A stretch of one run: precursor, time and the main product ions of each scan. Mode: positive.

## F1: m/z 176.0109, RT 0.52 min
mz | Rel. Int.
:-: | :-:
77.001 | 24
86.006 | 41
95.010 | 100
96.001 | 16
97.006 | 9
104.014 | 80
108.993 | 9
116.008 | 39
116.995 | 9
117.039 | 9
118.977 | 9
125.011 | 30
146.005 | 21
155.938 | 9

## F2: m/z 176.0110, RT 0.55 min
mz | Rel. Int.
:-: | :-:
86.005 | 37
87.997 | 9
95.011 | 100
95.997 | 9
104.013 | 33
116.008 | 33
117.005 | 6
118.994 | 12
125.011 | 20
140.026 | 15
142.011 | 4
146.005 | 18
157.023 | 9

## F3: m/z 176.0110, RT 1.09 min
mz | Rel. Int.
:-: | :-:
86.003 | 33
86.992 | 26
88.002 | 9
95.011 | 100
95.996 | 8
98.985 | 9
104.016 | 35
113.015 | 21
116.007 | 28
125.011 | 29
146.005 | 10

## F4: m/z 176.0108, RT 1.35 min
mz | Rel. Int.
:-: | :-:
86.008 | 26
86.071 | 18
95.009 | 100
95.960 | 9
96.011 | 24
97.001 | 11
104.013 | 63
116.005 | 10
117.003 | 24
117.999 | 8
125.012 | 23
146.007 | 24

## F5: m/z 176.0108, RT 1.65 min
mz | Rel. Int.
:-: | :-:
77.001 | 13
80.040 | 6
86.003 | 38
95.009 | 100
96.011 | 11
97.002 | 8
104.015 | 78
105.016 | 17
136.958 | 8
146.008 | 9

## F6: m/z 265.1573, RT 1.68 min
mz | Rel. Int.
:-: | :-:
93.071 | 4
95.051 | 4
103.033 | 5
103.055 | 22
116.076 | 4
116.939 | 3
119.073 | 5
120.080 | 100
121.084 | 17

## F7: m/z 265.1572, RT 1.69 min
mz | Rel. Int.
:-: | :-:
77.037 | 4
93.070 | 3
103.054 | 27
104.060 | 2
106.048 | 4
120.080 | 100
121.086 | 18
137.942 | 3
138.046 | 4
145.926 | 2

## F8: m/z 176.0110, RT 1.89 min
mz | Rel. Int.
:-: | :-:
76.997 | 7
77.988 | 11
86.002 | 26
86.993 | 6
95.009 | 100
96.004 | 9
104.013 | 50
116.009 | 7
137.003 | 7
146.006 | 7

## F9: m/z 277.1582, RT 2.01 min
mz | Rel. Int.
:-: | :-:
79.024 | 6
93.070 | 7
103.056 | 38
104.056 | 5
105.045 | 5
106.072 | 6
120.080 | 100
130.065 | 4
132.080 | 23
133.086 | 4
203.155 | 7
216.046 | 5

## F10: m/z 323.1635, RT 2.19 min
mz | Rel. Int.
:-: | :-:
79.022 | 10
84.080 | 100
104.056 | 8
120.077 | 23
121.078 | 12
130.088 | 94
132.085 | 20
149.059 | 13
178.091 | 8
209.054 | 12
245.125 | 18
246.072 | 8
293.026 | 12
296.065 | 9

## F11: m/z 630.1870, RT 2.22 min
mz | Rel. Int.
:-: | :-:
205.049 | 57
206.055 | 13
221.081 | 63
231.065 | 20
248.091 | 57
249.076 | 94
250.079 | 13
259.060 | 46
277.071 | 92
290.102 | 20
294.098 | 22
295.081 | 86
336.108 | 100
337.112 | 13

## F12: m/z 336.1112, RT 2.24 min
mz | Rel. Int.
:-: | :-:
145.065 | 30
149.060 | 68
175.076 | 21
178.062 | 24
203.070 | 32
205.050 | 83
206.057 | 43
221.081 | 100
231.066 | 62
248.092 | 84
249.077 | 73
259.061 | 54
277.071 | 53
294.096 | 17

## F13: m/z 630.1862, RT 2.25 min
mz | Rel. Int.
:-: | :-:
205.050 | 68
206.053 | 15
221.081 | 62
231.064 | 32
248.091 | 49
249.076 | 100
250.076 | 10
259.060 | 42
277.070 | 92
290.104 | 24
294.097 | 18
295.081 | 69
296.086 | 12
336.107 | 81

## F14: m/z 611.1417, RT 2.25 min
mz | Rel. Int.
:-: | :-:
153.021 | 4
271.058 | 7
301.064 | 2
303.084 | 12
304.089 | 2
317.064 | 100
318.065 | 16
469.226 | 2

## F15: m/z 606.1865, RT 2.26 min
mz | Rel. Int.
:-: | :-:
86.096 | 4
137.095 | 4
149.063 | 7
162.069 | 4
170.078 | 5
203.077 | 5
205.050 | 32
220.074 | 4
221.081 | 14
248.100 | 4
249.076 | 45
259.059 | 5
295.081 | 100
296.082 | 14

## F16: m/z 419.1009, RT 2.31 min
mz | Rel. Int.
:-: | :-:
146.062 | 15
191.070 | 15
207.061 | 13
231.067 | 53
243.023 | 10
255.059 | 11
257.078 | 10
259.096 | 12
270.089 | 12
273.078 | 34
297.073 | 12
301.064 | 33
359.075 | 100
401.083 | 36

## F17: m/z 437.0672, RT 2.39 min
mz | Rel. Int.
:-: | :-:
125.022 | 28
149.061 | 24
156.058 | 27
191.070 | 100
203.069 | 33
221.081 | 24
269.081 | 39
295.036 | 78
303.037 | 26
311.091 | 60
329.103 | 25
339.089 | 40
377.048 | 23
419.051 | 29

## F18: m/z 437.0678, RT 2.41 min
mz | Rel. Int.
:-: | :-:
125.022 | 22
191.071 | 100
192.072 | 22
197.056 | 18
203.068 | 19
221.081 | 39
269.081 | 61
295.039 | 58
296.041 | 18
311.090 | 34
329.103 | 21
377.045 | 18
419.056 | 40
437.065 | 29

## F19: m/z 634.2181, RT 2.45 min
mz | Rel. Int.
:-: | :-:
203.071 | 4
205.050 | 16
221.083 | 6
231.063 | 3
249.076 | 45
259.061 | 4
263.094 | 5
291.087 | 6
309.096 | 100
310.100 | 13

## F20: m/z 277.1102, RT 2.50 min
mz | Rel. Int.
:-: | :-:
91.053 | 13
115.056 | 7
131.049 | 50
132.051 | 7
145.029 | 11
147.040 | 7
159.044 | 22
175.039 | 44
187.040 | 98
188.045 | 16
203.071 | 27
205.050 | 37
219.065 | 9
277.107 | 100

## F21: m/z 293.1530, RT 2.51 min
mz | Rel. Int.
:-: | :-:
103.056 | 57
118.086 | 17
120.081 | 100
121.949 | 12
131.049 | 20
131.091 | 14
139.010 | 10
148.077 | 24
158.077 | 13
175.041 | 15
187.049 | 12
203.077 | 12
257.082 | 30
277.105 | 71

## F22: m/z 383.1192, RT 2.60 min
mz | Rel. Int.
:-: | :-:
79.021 | 4
119.050 | 2
131.048 | 4
147.044 | 18
148.047 | 2
159.044 | 7
175.037 | 4
203.034 | 100
204.036 | 9
305.101 | 73
306.107 | 7

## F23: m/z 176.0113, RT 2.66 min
mz | Rel. Int.
:-: | :-:
77.981 | 12
86.005 | 9
95.010 | 100
96.006 | 18
97.003 | 8
125.009 | 14
136.996 | 8

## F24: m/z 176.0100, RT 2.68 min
mz | Rel. Int.
:-: | :-:
75.915 | 8
77.989 | 10
86.004 | 4
86.977 | 3
94.987 | 11
95.010 | 100
104.017 | 49
107.988 | 5
108.875 | 10
116.005 | 16
120.962 | 10
125.015 | 10
131.945 | 3
146.008 | 15

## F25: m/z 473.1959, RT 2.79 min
mz | Rel. Int.
:-: | :-:
103.055 | 7
120.061 | 7
120.081 | 100
121.082 | 10
165.053 | 5
181.047 | 7
209.045 | 85
210.047 | 12
219.150 | 4
265.153 | 27
266.160 | 4
292.095 | 5
310.104 | 20
356.111 | 4

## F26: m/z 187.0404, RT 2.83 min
mz | Rel. Int.
:-: | :-:
77.040 | 3
78.041 | 3
89.037 | 3
95.046 | 7
102.049 | 4
103.054 | 15
104.063 | 3
105.046 | 24
115.056 | 4
131.048 | 100
132.888 | 2
143.051 | 5
187.039 | 67

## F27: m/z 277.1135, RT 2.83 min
mz | Rel. Int.
:-: | :-:
79.020 | 100
80.021 | 3
83.050 | 12
83.086 | 4
91.055 | 3
101.060 | 16
105.007 | 4
131.054 | 5
147.043 | 4
148.118 | 3
155.059 | 5
181.087 | 6
200.173 | 4
236.152 | 4

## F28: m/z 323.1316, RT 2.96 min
mz | Rel. Int.
:-: | :-:
107.047 | 8
121.063 | 8
139.109 | 12
143.077 | 11
157.063 | 12
175.155 | 12
241.217 | 7
265.084 | 18
266.085 | 24
277.127 | 10
287.099 | 11
289.094 | 12
305.117 | 100
306.123 | 16

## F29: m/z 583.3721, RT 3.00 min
mz | Rel. Int.
:-: | :-:
79.023 | 100
123.116 | 13
173.132 | 17
189.167 | 25
190.167 | 13
201.164 | 12
219.175 | 15
245.156 | 20
268.749 | 14
405.315 | 33
433.308 | 24
451.284 | 15
451.317 | 34
469.324 | 19

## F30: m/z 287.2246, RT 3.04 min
mz | Rel. Int.
:-: | :-:
79.052 | 17
91.052 | 12
95.085 | 11
109.100 | 23
121.060 | 11
123.085 | 10
133.105 | 17
137.131 | 14
139.111 | 24
145.103 | 15
147.043 | 52
175.134 | 12
203.034 | 100
251.206 | 43

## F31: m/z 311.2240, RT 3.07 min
mz | Rel. Int.
:-: | :-:
81.072 | 6
91.055 | 22
105.045 | 13
111.042 | 7
119.049 | 6
121.101 | 8
147.045 | 29
148.050 | 10
173.136 | 6
175.038 | 100
176.044 | 16
177.043 | 19
231.104 | 13
275.199 | 23

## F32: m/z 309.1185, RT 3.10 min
mz | Rel. Int.
:-: | :-:
79.021 | 8
91.056 | 12
107.050 | 3
117.070 | 3
119.049 | 10
133.067 | 3
147.045 | 30
148.046 | 3
175.039 | 100
176.042 | 9
189.056 | 4
231.101 | 20
232.103 | 4
273.181 | 3

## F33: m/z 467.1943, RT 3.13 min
mz | Rel. Int.
:-: | :-:
133.029 | 38
147.042 | 21
163.038 | 43
191.033 | 100
192.039 | 21
206.020 | 35
219.029 | 77
221.046 | 52
247.023 | 23
261.045 | 19
279.051 | 45
287.092 | 58
315.086 | 49
333.092 | 24

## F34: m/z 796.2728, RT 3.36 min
mz | Rel. Int.
:-: | :-:
83.047 | 7
111.117 | 5
181.929 | 5
205.155 | 4
207.093 | 8
225.015 | 11
297.123 | 4
300.212 | 4
328.114 | 4
375.220 | 4
409.125 | 100
410.130 | 41
425.121 | 4
478.104 | 4

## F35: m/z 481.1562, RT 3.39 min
mz | Rel. Int.
:-: | :-:
79.022 | 4
143.084 | 3
155.088 | 3
171.080 | 9
199.040 | 9
199.076 | 10
227.070 | 100
228.072 | 13

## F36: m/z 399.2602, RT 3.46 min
mz | Rel. Int.
:-: | :-:
79.021 | 100
93.071 | 12
119.085 | 8
135.118 | 8
139.075 | 9
147.081 | 11
149.133 | 11
163.147 | 8
165.092 | 18
191.180 | 16
275.233 | 7
285.222 | 26
303.232 | 22
321.239 | 6

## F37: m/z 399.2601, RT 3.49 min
mz | Rel. Int.
:-: | :-:
79.022 | 100
93.069 | 13
95.086 | 20
109.102 | 12
119.085 | 14
137.134 | 21
147.082 | 10
161.132 | 9
165.091 | 14
179.105 | 9
191.179 | 18
257.224 | 12
285.226 | 14
304.240 | 9

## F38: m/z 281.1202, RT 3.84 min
mz | Rel. Int.
:-: | :-:
91.054 | 100
92.057 | 21
105.069 | 25
115.054 | 18
117.072 | 14
131.048 | 13
202.076 | 17
203.078 | 13
204.098 | 19
235.116 | 14
248.081 | 16
263.108 | 45
264.107 | 23
281.118 | 19

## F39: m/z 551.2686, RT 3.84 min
mz | Rel. Int.
:-: | :-:
151.075 | 26
165.091 | 8
177.091 | 14
215.105 | 18
231.102 | 12
267.098 | 11
298.119 | 9
311.128 | 100
312.133 | 18
322.155 | 14
353.175 | 46
409.163 | 8
433.199 | 11
451.215 | 18

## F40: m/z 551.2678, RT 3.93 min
mz | Rel. Int.
:-: | :-:
83.049 | 11
151.077 | 29
177.090 | 22
205.130 | 12
215.107 | 51
216.107 | 9
231.105 | 19
298.120 | 10
311.128 | 100
312.126 | 14
353.176 | 62
409.168 | 15
433.199 | 22
451.205 | 11

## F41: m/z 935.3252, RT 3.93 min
mz | Rel. Int.
:-: | :-:
131.081 | 3
190.041 | 2
235.100 | 2
275.200 | 2
305.120 | 3
327.099 | 100
328.105 | 18
329.104 | 2
340.904 | 3
345.108 | 26
351.132 | 3
371.194 | 2
602.285 | 2
631.197 | 4

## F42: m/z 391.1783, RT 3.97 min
mz | Rel. Int.
:-: | :-:
83.048 | 100
121.064 | 36
123.119 | 14
131.050 | 14
146.071 | 54
162.068 | 57
163.071 | 19
177.092 | 67
181.084 | 14
191.068 | 14
193.085 | 27
231.100 | 35
255.214 | 20
273.223 | 31

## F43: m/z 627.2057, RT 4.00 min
mz | Rel. Int.
:-: | :-:
215.112 | 11
228.079 | 23
243.102 | 100
269.077 | 11
269.199 | 12
302.100 | 11
305.084 | 32
306.081 | 10
320.107 | 12
335.128 | 90
336.135 | 19
354.081 | 11
387.119 | 21
627.206 | 76

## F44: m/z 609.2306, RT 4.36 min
mz | Rel. Int.
:-: | :-:
105.035 | 4
203.072 | 4
287.104 | 4
288.108 | 3
290.095 | 8
305.117 | 100
306.121 | 20
327.096 | 4
339.101 | 2
407.163 | 2
513.167 | 2
609.226 | 94

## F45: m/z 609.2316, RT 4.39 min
mz | Rel. Int.
:-: | :-:
93.071 | 3
195.026 | 2
272.222 | 2
287.106 | 9
288.100 | 4
290.095 | 8
291.096 | 3
305.117 | 100
306.120 | 19
328.103 | 4
389.140 | 2
406.178 | 2
407.156 | 3
609.228 | 61

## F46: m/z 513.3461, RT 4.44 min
mz | Rel. Int.
:-: | :-:
99.084 | 10
103.011 | 14
103.036 | 12
109.029 | 18
127.039 | 100
136.082 | 14
143.085 | 10
146.062 | 9
163.040 | 13
169.052 | 12
177.087 | 12
187.059 | 8
245.039 | 11
397.255 | 13

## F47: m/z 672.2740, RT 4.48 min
mz | Rel. Int.
:-: | :-:
205.085 | 24
241.124 | 10
247.095 | 23
285.113 | 11
287.160 | 14
288.171 | 10
315.159 | 100
316.163 | 50
357.112 | 23
358.117 | 18
409.142 | 81
410.145 | 19
452.158 | 8
672.273 | 64

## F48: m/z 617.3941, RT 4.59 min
mz | Rel. Int.
:-: | :-:
87.044 | 41
115.039 | 33
127.037 | 26
133.050 | 16
177.089 | 29
231.083 | 19
263.072 | 30
267.074 | 34
279.103 | 82
293.110 | 17
315.249 | 17
321.112 | 67
599.339 | 100
600.340 | 37

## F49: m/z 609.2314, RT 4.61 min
mz | Rel. Int.
:-: | :-:
105.033 | 2
287.107 | 8
290.093 | 5
305.117 | 100
306.121 | 16
513.170 | 3
609.226 | 47

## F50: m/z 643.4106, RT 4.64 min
mz | Rel. Int.
:-: | :-:
81.069 | 20
87.043 | 27
99.040 | 18
109.029 | 100
109.102 | 26
123.118 | 21
127.040 | 91
149.133 | 24
203.128 | 30
213.075 | 40
231.085 | 24
237.219 | 16
273.095 | 18
341.272 | 31

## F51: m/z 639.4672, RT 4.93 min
mz | Rel. Int.
:-: | :-:
95.086 | 11
123.082 | 10
135.080 | 36
163.148 | 8
189.129 | 11
205.160 | 12
259.204 | 57
273.220 | 20
301.216 | 64
302.221 | 13
319.226 | 100
320.233 | 22
621.453 | 9
639.463 | 36

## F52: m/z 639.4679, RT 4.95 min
mz | Rel. Int.
:-: | :-:
83.049 | 9
95.087 | 11
107.085 | 15
135.082 | 38
203.143 | 18
205.158 | 13
259.208 | 64
260.210 | 8
273.220 | 29
301.218 | 74
302.219 | 17
319.228 | 100
320.230 | 23
639.467 | 27

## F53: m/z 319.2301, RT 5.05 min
mz | Rel. Int.
:-: | :-:
83.052 | 20
91.054 | 25
109.099 | 19
110.070 | 19
123.087 | 19
123.106 | 19
135.081 | 100
149.133 | 24
161.133 | 21
173.133 | 19
175.114 | 22
259.204 | 84
273.222 | 32
301.213 | 60

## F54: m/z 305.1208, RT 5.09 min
mz | Rel. Int.
:-: | :-:
105.034 | 7
132.054 | 4
157.066 | 7
175.041 | 4
185.059 | 4
247.081 | 7
257.287 | 3
261.095 | 5
274.100 | 5
275.069 | 11
287.102 | 18
289.087 | 14
290.077 | 4
305.117 | 100

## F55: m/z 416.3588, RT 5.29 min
mz | Rel. Int.
:-: | :-:
79.021 | 100
80.021 | 8
83.086 | 21
97.058 | 10
111.078 | 10
111.118 | 10
114.092 | 16
135.121 | 10
149.133 | 11
153.126 | 10
240.231 | 8
321.313 | 44
338.343 | 54
339.341 | 27

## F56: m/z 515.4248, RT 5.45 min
mz | Rel. Int.
:-: | :-:
120.081 | 6
322.347 | 41
323.351 | 8
368.352 | 100
369.357 | 18
370.351 | 3
416.348 | 3
515.419 | 6

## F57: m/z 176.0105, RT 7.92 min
mz | Rel. Int.
:-: | :-:
77.987 | 20
86.005 | 28
86.993 | 10
87.990 | 7
95.010 | 100
104.014 | 68
109.985 | 7
113.020 | 9
116.006 | 34
117.997 | 6
125.012 | 25
142.065 | 6
146.007 | 7
162.097 | 8

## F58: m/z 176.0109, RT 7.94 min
mz | Rel. Int.
:-: | :-:
76.997 | 11
77.996 | 6
86.002 | 28
86.994 | 20
95.008 | 100
95.036 | 4
95.112 | 5
96.012 | 6
104.014 | 60
107.002 | 8
116.006 | 21
125.010 | 13
136.961 | 5
137.003 | 6

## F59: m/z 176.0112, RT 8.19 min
mz | Rel. Int.
:-: | :-:
86.005 | 19
86.995 | 7
95.009 | 100
95.995 | 9
96.007 | 13
104.013 | 33
107.001 | 7
116.002 | 15
125.010 | 14
128.003 | 6

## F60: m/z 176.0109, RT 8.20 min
mz | Rel. Int.
:-: | :-:
76.998 | 7
86.005 | 14
87.997 | 7
95.011 | 100
101.018 | 2
104.014 | 24
116.006 | 22
118.947 | 5
125.013 | 8
134.083 | 6

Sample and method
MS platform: Maxis II HD Bruker q-TOF
Material: 3-(6,8-dimethoxy-1-oxoisochromen-3-yl)-2-hydroxypropanoic acid
Run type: standard
Data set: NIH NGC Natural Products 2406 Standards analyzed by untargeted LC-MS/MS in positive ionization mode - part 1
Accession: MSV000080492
